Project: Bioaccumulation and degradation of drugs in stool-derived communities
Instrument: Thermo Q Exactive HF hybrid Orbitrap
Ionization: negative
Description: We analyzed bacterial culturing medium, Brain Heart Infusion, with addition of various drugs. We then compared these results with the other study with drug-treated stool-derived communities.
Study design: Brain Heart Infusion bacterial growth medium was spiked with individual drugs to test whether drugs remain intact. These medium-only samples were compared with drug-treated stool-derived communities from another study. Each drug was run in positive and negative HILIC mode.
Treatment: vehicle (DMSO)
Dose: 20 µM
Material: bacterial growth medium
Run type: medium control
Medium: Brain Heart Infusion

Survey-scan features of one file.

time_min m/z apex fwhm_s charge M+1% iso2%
0.56 273.088 3.4e5 6 - - -
0.56 355.128 3.2e5 3 - - -
0.56 188.897 3.2e5 3 - - -
0.56 309.146 3.0e5 3 - - -
0.56 164.986 2.4e5 5 - - -
0.56 143.071 2.2e5 7 - - -
0.56 340.224 2.1e5 5 - - -
0.56 369.144 1.9e5 2 - - -
0.56 396.250 1.5e5 3 - - -
0.56 385.160 1.4e5 6 - - -
0.56 188.986 1.3e5 5 - - -
0.57 285.182 7.6e5 4 1 16 -
0.57 242.013 5.9e5 4 - - -
0.57 330.135 5.8e5 2 - - -
0.57 250.109 4.2e5 3 - - -
0.57 278.140 1.6e5 7 - - -
0.57 94.029 1.5e5 4 - - -
0.57 253.030 1.3e5 8 - - -
0.57 95.024 8.5e5 4 - - -
0.57 61.987 7.1e5 2 - - -
0.57 153.030 6.3e5 2 - - -
0.57 258.098 1.6e5 3 - - -
0.57 109.040 1.3e5 8 - - -
0.57 71.049 1.3e5 4 - - -
0.58 167.034 6.2e5 4 - - -
0.58 275.140 4.1e5 5 - - -
0.58 185.042 3.8e5 4 - - -
0.58 321.146 2.1e5 3 - - -
0.58 257.984 2.0e5 4 - - -
0.58 341.112 1.9e5 4 - - -
0.58 437.291 1.5e5 3 - - -
0.58 189.057 1.2e5 3 - - -
0.59 197.045 7.0e5 7 - - -
0.59 182.009 6.6e5 5 - - -
0.59 216.980 4.5e5 5 - - -
0.59 205.073 4.0e5 5 - - -
0.59 317.172 2.7e5 5 - - -
0.59 207.051 2.7e5 5 - - -
0.59 199.978 2.3e5 3 - - -
0.59 143.051 2.2e5 4 - - -
0.59 309.125 1.7e5 4 - - -
0.59 252.948 1.6e5 5 - - -
0.59 208.061 1.4e5 8 - - -
0.59 329.172 1.4e5 6 - - -
0.59 419.230 1.3e5 2 - - -
0.59 271.167 9.3e5 6 1 15 -
0.59 159.066 6.0e5 3 - - -
0.59 174.059 3.6e5 7 - - -
0.59 279.108 3.6e5 3 - - -
0.59 202.072 3.0e5 5 - - -
0.59 147.044 2.0e5 4 - - -
0.59 197.022 1.4e5 3 - - -
0.59 227.092 1.4e5 3 - - -
0.59 239.104 1.3e5 7 - - -
0.60 255.129 1.4e6 3 - - -
0.60 142.032 1.2e6 5 - - -
0.60 260.970 9.9e5 3 - - -
0.60 229.033 9.3e5 3 - - -
0.60 220.098 7.8e5 4 1 14 -
0.60 323.099 7.4e5 2 - - -
0.60 249.153 3.8e5 4 - - -
0.60 244.029 3.0e5 4 - - -
0.60 199.072 2.7e5 3 - - -
0.60 333.028 2.6e5 3 - - -
0.60 123.019 2.4e5 4 - - -
0.60 377.018 2.1e5 2 - - -
0.60 289.156 1.9e5 7 - - -
0.60 250.942 1.7e5 3 - - -
0.60 175.097 1.7e5 3 - - -
0.60 224.056 1.6e5 6 - - -
0.60 278.103 1.6e5 7 - - -
0.60 295.130 1.5e5 6 - - -
0.60 217.072 1.3e5 4 - - -
0.60 289.974 1.3e5 2 - - -
0.61 186.023 1.4e6 5 1 7 -
0.61 257.114 8.2e5 4 1 14 -
0.61 228.034 5.5e5 6 - - -
0.61 230.082 4.8e5 7 - - -
0.61 295.086 4.4e5 3 - - -
0.61 198.077 3.4e5 6 - - -
0.61 301.974 3.2e5 3 - - -
0.61 245.096 2.9e5 4 - - -
0.61 128.071 2.7e5 5 - - -
0.61 274.093 2.6e5 5 - - -
0.61 108.045 2.6e5 5 - - -
0.61 241.156 2.6e5 7 - - -
0.61 334.151 2.0e5 2 - - -
0.61 227.104 1.9e5 9 - - -
0.61 184.043 1.7e5 6 - - -
0.61 297.083 1.5e5 2 - - -
0.61 305.151 1.5e5 5 - - -
0.61 209.082 1.4e5 8 - - -
0.61 319.130 1.4e5 2 - - -
0.61 326.209 1.3e5 7 - - -
0.61 290.161 1.2e5 3 - - -
0.61 305.114 1.1e6 6 1 20 -
0.61 202.965 5.0e5 3 - - -
0.61 171.027 4.1e5 3 - - -
0.61 204.070 2.6e5 7 - - -
0.61 451.293 2.6e5 6 - - -
0.61 264.019 2.5e5 7 - - -
0.61 283.166 2.3e5 7 - - -
0.61 339.156 2.1e5 5 - - -
0.61 185.962 2.1e5 2 - - -
0.61 168.066 2.0e5 5 - - -
0.61 363.156 1.3e5 5 - - -
0.61 485.277 1.3e5 5 - - -
0.62 257.151 1.3e6 5 1 13 -
0.62 180.981 5.3e5 6 - - -
0.62 78.985 4.7e5 4 - - -
0.62 125.024 4.2e5 5 - - -
0.62 206.997 4.1e5 4 - - -
0.62 212.038 2.8e5 4 - - -
0.62 262.109 2.7e5 7 - - -
0.62 241.029 2.5e5 4 - - -
0.62 180.030 2.2e5 8 - - -
0.62 331.178 1.7e5 6 - - -
0.62 303.139 1.6e5 5 - - -
0.62 216.124 1.6e5 19 - - -
0.63 303.156 4.3e5 5 - - -
0.63 288.109 3.2e5 2 - - -
0.63 286.091 2.6e5 4 - - -
0.63 240.086 2.5e5 4 - - -
0.63 371.144 1.7e5 3 - - -
0.64 139.051 8.5e5 4 - - -
0.64 318.028 2.3e5 3 - - -
0.64 286.141 1.3e5 6 - - -
0.64 178.965 3.0e5 3 - - -
0.64 257.076 1.9e5 3 - - -
0.64 141.867 1.9e5 7 - - -
0.65 320.146 1.2e6 3 1 12 -
0.65 144.045 8.2e5 4 - - -
0.65 334.162 4.2e5 3 - - -
0.65 349.137 2.4e5 4 - - -
0.65 191.855 2.0e5 7 - - -
0.65 119.946 1.3e5 6 - - -
0.66 189.858 1.3e6 7 - - -
0.66 235.093 2.8e5 3 - - -
0.66 352.009 2.1e5 3 - - -
0.66 163.928 1.5e5 6 - - -
0.66 366.152 3.4e5 6 - - -
0.66 263.850 3.3e5 5 - - -
0.66 139.039 1.9e5 5 - - -
0.66 143.864 1.6e5 6 - - -
0.66 265.847 1.2e5 4 - - -
0.67 131.034 1.1e6 3 - - -
0.67 145.050 8.7e5 3 - - -
0.67 168.886 8.6e5 5 - - -
0.67 290.869 6.6e5 4 - - -
0.67 195.935 5.3e5 5 - - -
0.67 186.897 3.2e5 5 - - -
0.67 170.884 2.9e5 5 - - -
0.67 129.975 1.5e5 4 - - -
0.67 111.957 1.3e5 6 - - -
0.68 224.909 6.3e5 5 - - -
0.68 207.918 5.3e5 5 - - -
0.68 141.055 2.0e5 3 - - -
0.68 404.105 1.6e5 6 - - -
0.68 315.099 1.5e5 5 - - -
0.68 364.173 1.4e5 4 - - -
0.69 114.055 9.1e5 8 - - -
0.69 103.919 2.8e5 3 - - -
0.69 121.076 2.6e5 3 - - -
0.69 240.902 2.0e5 4 - - -
0.69 140.071 1.4e5 8 - - -
0.69 202.929 1.3e5 5 - - -
0.69 124.040 1.3e6 6 1 7 -
0.69 248.922 9.9e5 6 - - -
0.69 239.904 9.8e5 5 - - -
0.69 264.088 5.7e5 5 - - -
0.69 213.916 2.5e5 5 - - -
0.69 162.939 2.3e5 6 - - -
0.69 184.007 2.0e5 8 - - -
0.69 257.819 1.9e5 8 - - -
0.69 231.943 1.6e5 5 - - -
0.69 60.474 1.5e5 4 - - -
0.69 368.146 1.3e5 5 - - -
0.70 239.067 1.2e6 2 - - -
0.70 149.027 9.8e5 6 - - -
0.70 212.884 5.0e5 5 - - -
0.70 337.993 4.1e5 4 - - -
0.70 272.093 3.4e5 8 - - -
0.70 122.893 3.1e5 5 - - -
0.70 153.019 2.9e5 3 - - -
0.70 245.895 2.8e5 5 - - -
0.70 195.953 2.8e5 5 - - -
0.70 388.136 2.6e5 5 - - -
0.70 349.115 2.4e5 5 - - -
0.70 292.896 2.2e5 5 - - -
0.70 351.918 2.2e5 4 - - -
0.70 272.076 2.2e5 3 - - -
0.70 167.931 2.1e5 6 - - -
0.70 215.880 2.1e5 6 - - -
0.70 293.097 1.9e5 6 - - -
0.70 255.822 1.8e5 7 - - -
0.70 308.966 1.6e5 5 - - -
0.70 419.215 1.6e5 3 - - -
0.70 60.475 1.5e5 4 - - -
0.70 149.912 1.5e5 4 - - -
0.70 214.939 1.4e5 5 - - -
0.70 316.102 1.4e5 6 - - -
0.70 360.142 1.3e5 6 - - -
0.70 63.992 1.3e5 6 - - -
0.70 140.017 1.3e5 9 - - -
0.70 364.137 1.2e5 4 - - -
0.70 249.922 1.2e5 5 - - -
0.71 265.104 9.4e5 4 1 10 -
0.71 190.050 5.8e5 7 - - -
0.71 232.028 4.1e5 5 - - -
0.71 320.110 4.1e5 6 - - -
0.71 221.078 3.9e5 4 - - -
0.71 306.131 3.8e5 6 - - -
0.71 278.068 3.2e5 5 - - -
0.71 126.055 2.2e5 6 - - -
0.71 243.060 2.2e5 5 - - -
0.71 362.157 1.7e5 4 - - -
0.71 197.093 1.6e5 8 - - -
0.71 385.993 1.3e5 5 - - -
0.71 204.932 1.2e5 6 - - -
0.71 375.189 6.5e5 6 1 20 -
0.71 175.061 5.3e5 8 - - -
0.71 168.041 4.9e5 3 - - -
0.71 269.078 3.0e5 5 - - -
0.71 171.946 2.6e5 3 - - -
0.71 352.118 2.0e5 5 - - -
0.71 111.008 1.6e5 5 - - -
0.71 417.199 1.5e5 5 - - -
0.71 590.247 1.4e5 6 - - -
0.72 128.017 6.7e5 8 - - -
0.72 405.200 2.7e5 4 - - -
0.72 255.062 2.2e5 3 - - -
0.72 172.007 2.0e5 8 - - -
0.72 179.001 1.9e5 9 - - -
0.72 227.140 1.9e5 11 - - -
0.72 232.975 1.8e5 2 - - -
0.72 343.126 1.8e5 3 - - -
0.72 102.055 1.7e5 4 - - -
0.72 290.009 1.6e5 3 - - -
0.72 368.219 1.6e5 6 - - -
0.72 349.902 1.5e5 2 - - -
0.72 253.047 1.3e5 4 - - -
0.72 448.184 1.3e5 4 - - -
0.72 174.001 1.3e5 2 - - -
0.73 187.042 1.3e6 3 - - -
0.73 188.949 1.1e6 3 - - -
0.73 157.011 5.2e5 3 - - -
0.73 209.066 4.7e5 3 - - -
0.73 186.045 3.9e5 2 - - -
0.73 411.131 3.7e5 6 1 28 -
0.73 320.074 2.8e5 3 - - -
0.73 394.141 1.8e5 7 - - -
0.73 280.130 1.8e5 6 - - -
0.73 256.065 1.7e5 5 - - -
0.73 306.095 1.5e5 6 - - -
0.73 354.131 1.4e5 6 - - -
0.73 162.982 1.4e5 13 - - -
0.73 299.089 1.2e5 6 - - -
0.73 292.115 3.5e5 3 - - -
0.73 190.017 2.4e5 6 - - -
0.73 254.013 1.3e5 4 - - -
0.74 218.013 7.7e5 3 - - -
0.74 175.097 4.8e5 3 - - -
0.74 216.056 4.5e5 3 - - -
0.74 112.040 2.6e5 3 - - -
0.74 385.188 1.4e5 5 - - -
0.75 184.097 4.8e5 3 - - -
0.75 527.251 4.4e5 5 1 33 -
0.75 155.011 4.2e5 4 - - -
0.75 268.060 3.5e5 3 - - -
0.75 170.045 1.9e5 6 - - -
0.75 267.069 1.4e5 2 - - -
0.75 207.008 1.3e5 15 - - -
0.76 119.034 1.2e6 4 - - -
0.76 94.994 1.1e6 6 - - -
0.76 250.072 8.8e5 5 1 12 -
0.76 125.035 5.8e5 5 - - -
0.76 243.099 4.0e5 6 - - -
0.76 342.172 3.0e5 2 - - -
0.76 332.125 2.5e5 6 - - -
0.76 152.035 2.2e5 8 - - -
0.76 291.200 1.9e5 9 - - -
0.76 386.198 1.9e5 3 - - -
0.76 249.098 1.9e5 3 - - -
0.76 145.031 1.8e5 7 - - -
0.76 305.216 1.7e5 7 - - -
0.76 289.121 1.4e5 8 - - -
0.76 297.145 1.3e5 7 - - -
0.76 390.172 1.3e5 2 - - -
0.76 246.067 6.1e5 3 - - -
0.76 245.093 5.3e5 4 - - -
0.76 71.013 4.4e5 4 - - -
0.76 303.125 4.0e5 3 - - -
0.76 286.120 3.0e5 6 - - -
0.76 289.141 1.7e5 5 - - -
0.76 102.027 1.4e5 4 - - -
0.77 250.108 8.5e5 4 - - -
0.77 277.184 2.5e5 7 - - -
0.77 91.054 1.9e5 5 - - -
0.78 180.066 1.1e6 22 - - -
0.78 84.950 9.3e5 3 - - -
0.78 87.044 8.8e5 2 - - -
0.78 183.071 6.0e5 5 - - -
0.78 290.034 4.4e5 5 - - -
0.78 216.930 3.8e5 2 - - -
0.78 208.061 3.2e5 7 - - -
0.78 127.000 3.0e5 8 - - -
0.78 269.151 2.1e5 8 - - -
0.78 230.960 2.0e5 2 - - -
0.78 345.921 1.8e5 5 - - -
0.78 182.388 1.7e5 5 - - -
0.78 221.012 1.6e5 6 - - -
0.78 348.170 1.5e5 3 - - -
0.78 217.013 1.5e5 3 - - -
0.78 205.029 1.3e5 18 - - -
0.78 174.077 1.5e6 2 - - -
0.78 253.002 1.3e6 2 1 8 -
0.78 411.103 3.8e5 4 - - -
0.78 358.168 2.8e5 2 - - -
0.78 173.056 2.5e5 2 - - -
0.78 303.084 2.4e5 6 - - -
0.78 241.041 1.6e5 5 - - -
0.78 315.156 1.6e5 7 - - -
0.78 345.135 1.5e5 4 - - -
0.78 317.078 1.4e5 3 - - -
0.78 337.107 1.3e5 2 - - -
0.79 255.135 5.3e5 5 - - -
0.79 325.141 2.9e5 6 - - -
0.79 441.168 2.3e5 4 - - -
0.79 229.083 2.1e5 5 - - -
0.79 293.055 1.7e5 5 - - -
0.79 207.069 1.3e5 5 - - -
0.79 245.049 1.3e5 3 - - -
0.79 457.069 1.3e5 4 - - -
0.80 376.157 1.2e6 3 1 22 -
0.80 251.070 6.2e5 6 1 15 -
0.80 467.097 3.5e5 3 - - -
0.80 283.008 3.3e5 4 - - -
0.80 496.283 3.1e5 4 - - -
0.80 297.075 3.1e5 4 - - -
0.80 246.078 3.0e5 6 - - -
0.80 317.126 2.9e5 3 - - -
0.80 195.077 2.6e5 5 - - -
0.80 237.040 2.4e5 4 - - -
0.80 157.014 1.9e5 4 - - -
0.80 154.050 1.8e5 6 - - -
0.80 213.124 1.6e5 3 - - -
0.80 309.102 1.3e6 3 1 15 -
0.80 301.141 1.0e6 5 - - -
0.80 389.154 8.0e5 4 1 24 -
0.80 329.013 7.3e5 5 1 22 -
0.80 219.059 7.2e5 4 1 19 35
0.80 201.088 6.2e5 4 - - -
0.80 232.119 6.2e5 3 - - -
0.80 295.109 6.1e5 3 - - -
0.80 153.041 6.1e5 3 - - -
0.80 362.141 4.6e5 2 - - -
0.80 156.030 4.4e5 2 - - -
0.80 184.080 3.9e5 4 - - -
0.80 138.055 3.6e5 13 - - -
0.80 366.166 3.2e5 3 - - -
0.80 420.182 3.1e5 3 - - -
0.80 370.016 2.9e5 4 1 39 -
0.80 363.145 2.2e5 2 - - -
0.80 157.050 2.2e5 2 - - -
0.80 394.199 2.0e5 5 - - -
0.80 165.019 2.0e5 8 - - -
0.80 169.017 1.9e5 4 - - -
0.80 152.071 1.7e5 5 - - -
0.80 605.182 1.7e5 2 - - -
0.80 240.088 1.7e5 7 - - -
0.80 354.082 1.7e5 5 - - -
0.80 94.029 1.6e5 5 - - -
0.80 173.002 1.6e5 7 - - -
0.80 193.054 1.6e5 5 - - -
0.80 260.078 1.5e5 6 - - -
0.80 285.182 1.5e5 3 - - -
0.80 343.924 1.4e5 3 - - -
0.80 228.088 1.4e5 16 - - -
0.81 328.157 3.9e5 4 - - -
0.81 197.056 3.7e5 3 - - -
0.81 324.010 3.4e5 4 1 34 -
0.81 227.089 3.4e5 4 - - -
0.81 189.040 2.8e5 8 - - -
0.81 233.012 2.8e5 5 - - -
0.81 427.225 2.3e5 3 - - -
0.81 196.097 2.2e5 4 - - -
0.81 187.061 2.1e5 4 - - -
0.81 274.093 1.9e5 13 - - -
0.81 439.257 1.9e5 7 - - -
0.81 140.095 1.9e5 5 - - -
0.81 372.182 1.9e5 3 - - -
0.81 181.069 1.7e5 8 - - -
0.81 281.115 1.4e5 6 - - -
0.81 242.067 1.4e5 4 - - -
0.81 285.146 1.3e5 6 - - -
0.82 374.144 9.2e5 4 1 20 -
0.82 331.156 6.5e5 3 - - -
0.82 248.060 4.1e5 4 - - -
0.82 232.028 3.3e5 3 - - -
0.82 266.115 2.7e5 3 - - -
